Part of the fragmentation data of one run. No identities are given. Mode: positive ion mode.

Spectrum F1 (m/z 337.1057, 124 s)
50-100% at m/z 337.105.
0-10% at m/z 193.081, 221.012, 245.072, 255.049, 329.199, 335.077.

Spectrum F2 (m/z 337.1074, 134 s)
50-100% at m/z 337.107.
10-50% at m/z 87.045, 125.036.
0-10% at m/z 98.975, 116.986, 160.974, 178.929, 202.975, 236.017, 266.128, 277.052, 279.153, 280.159, 312.235, 331.219, 333.089, 335.193, 335.290.

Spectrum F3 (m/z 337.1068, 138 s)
50-100% at m/z 337.107.
10-50% at m/z 125.103, 139.117, 159.011, 221.009, 289.167, 314.938.
0-10% at m/z 82.945, 165.011, 215.014, 234.935, 244.987, 253.044, 298.115, 319.104, 331.212.

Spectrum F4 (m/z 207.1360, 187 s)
50-100% at m/z 207.138.
10-50% at m/z 133.981, 180.012, 198.017.
0-10% at m/z 125.985, 163.937, 165.113, 176.005, 194.028.

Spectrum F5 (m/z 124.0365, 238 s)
50-100% at m/z 124.038.
0-10% at m/z 99.949, 100.948.

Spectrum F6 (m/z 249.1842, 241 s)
50-100% at m/z 249.183.
0-10% at m/z 155.048, 166.093, 193.087, 207.017, 209.976, 225.061, 232.989, 247.162.

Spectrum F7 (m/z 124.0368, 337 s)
50-100% at m/z 124.037.
10-50% at m/z 101.527.

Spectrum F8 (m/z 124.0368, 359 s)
50-100% at m/z 124.037.
10-50% at m/z 115.966.
0-10% at m/z 120.843.

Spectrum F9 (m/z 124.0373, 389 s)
50-100% at m/z 124.037.
0-10% at m/z 90.949.

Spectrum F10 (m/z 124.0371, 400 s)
50-100% at m/z 124.039.
10-50% at m/z 115.966.
0-10% at m/z 114.967.

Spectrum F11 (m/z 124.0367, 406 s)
50-100% at m/z 124.038.
10-50% at m/z 102.954.

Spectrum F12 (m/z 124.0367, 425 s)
50-100% at m/z 124.086.
10-50% at m/z 123.081, 124.035, 124.068.
0-10% at m/z 123.102, 123.964.

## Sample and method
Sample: blank or medium control
